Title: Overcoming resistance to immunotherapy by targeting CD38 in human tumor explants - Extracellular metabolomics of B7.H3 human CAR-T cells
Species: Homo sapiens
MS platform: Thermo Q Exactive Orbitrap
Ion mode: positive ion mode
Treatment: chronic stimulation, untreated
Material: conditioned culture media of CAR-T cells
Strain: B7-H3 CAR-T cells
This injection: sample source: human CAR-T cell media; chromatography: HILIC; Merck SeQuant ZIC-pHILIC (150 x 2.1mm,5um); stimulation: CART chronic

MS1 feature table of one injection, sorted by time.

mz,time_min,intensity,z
273.084,5.25,1.5e6,-
73.076,5.25,1.5e6,-
200.054,5.25,1.0e6,-
178.072,5.25,6.9e5,-
310.113,5.25,6.8e5,-
118.067,5.25,6.3e5,-
364.136,5.25,5.5e5,-
160.025,5.25,4.6e5,-
128.082,5.25,4.1e5,-
187.225,5.25,3.8e5,-
117.066,5.25,3.7e5,-
154.098,5.25,3.6e5,-
217.155,5.25,3.5e5,-
212.128,5.25,3.1e5,-
283.140,5.25,2.8e5,-
142.050,5.27,1.6e6,-
112.087,5.27,1.5e6,-
228.098,5.27,1.4e6,-
262.165,5.27,1.3e6,-
175.077,5.27,1.0e6,-
98.071,5.27,7.4e5,-
110.035,5.27,6.4e5,-
140.082,5.27,6.4e5,-
395.191,5.27,6.0e5,-
111.055,5.27,5.9e5,-
261.040,5.27,5.8e5,-
145.047,5.27,5.7e5,-
201.074,5.27,5.4e5,-
186.160,5.27,4.8e5,-
101.071,5.27,4.4e5,-
144.175,5.27,4.0e5,-
273.125,5.27,3.9e5,-
168.138,5.27,3.8e5,-
97.076,5.27,3.5e5,-
302.104,5.27,3.0e5,-
291.127,5.27,3.0e5,-
151.098,5.27,3.0e5,-
411.184,5.27,3.0e5,-
123.067,5.27,2.9e5,-
207.018,5.27,2.9e5,-
284.124,5.27,2.8e5,-
119.035,5.29,7.9e5,-
100.044,5.29,5.1e5,-
91.054,5.29,4.8e5,-
179.093,5.29,3.8e5,-
388.125,5.29,3.4e5,-
155.107,5.29,3.2e5,-
98.060,5.29,3.2e5,-
188.093,5.29,3.1e5,-
124.039,5.31,5.3e5,-
214.144,5.31,4.8e5,-
183.069,5.31,2.8e5,-
130.159,5.33,3.1e6,1
137.088,5.33,6.9e5,-
104.107,5.33,4.0e5,-
303.228,5.33,3.7e5,-
375.121,5.33,3.5e5,-
265.108,5.33,3.2e5,-
175.002,5.35,3.3e6,-
424.216,5.35,2.6e6,1
307.112,5.35,2.0e6,-
509.218,5.35,1.7e6,-
423.219,5.35,1.4e6,-
148.097,5.35,1.2e6,-
234.149,5.35,7.7e5,-
366.137,5.35,5.2e5,-
186.113,5.35,4.7e5,-
343.064,5.35,4.4e5,-
370.078,5.35,3.2e5,-
157.061,5.35,3.0e5,-
146.154,5.35,2.8e5,-
324.182,5.36,1.9e6,-
266.104,5.36,1.2e6,-
428.156,5.36,7.3e5,1
427.160,5.36,5.2e5,-
323.186,5.36,4.5e5,-
237.196,5.36,4.3e5,-
528.189,5.36,4.0e5,-
203.103,5.36,3.6e5,-
277.176,5.36,3.2e5,-
241.082,5.38,6.5e5,-
380.172,5.38,4.7e5,-
345.131,5.38,3.8e5,-
232.135,5.38,3.6e5,-
126.066,5.40,2.2e6,-
258.108,5.40,1.3e6,1
86.093,5.40,1.1e6,-
132.094,5.40,1.1e6,-
424.182,5.40,2.9e5,-
514.312,5.40,2.8e5,-
187.108,5.42,1.9e6,-
132.075,5.44,4.0e5,-
192.066,5.46,2.3e6,1
132.087,5.46,1.1e6,-
436.162,5.46,5.2e5,-
244.118,5.46,3.2e5,-
316.137,5.48,2.9e6,1
136.076,5.48,1.6e6,-
132.091,5.48,1.3e6,-
87.094,5.48,8.9e5,-
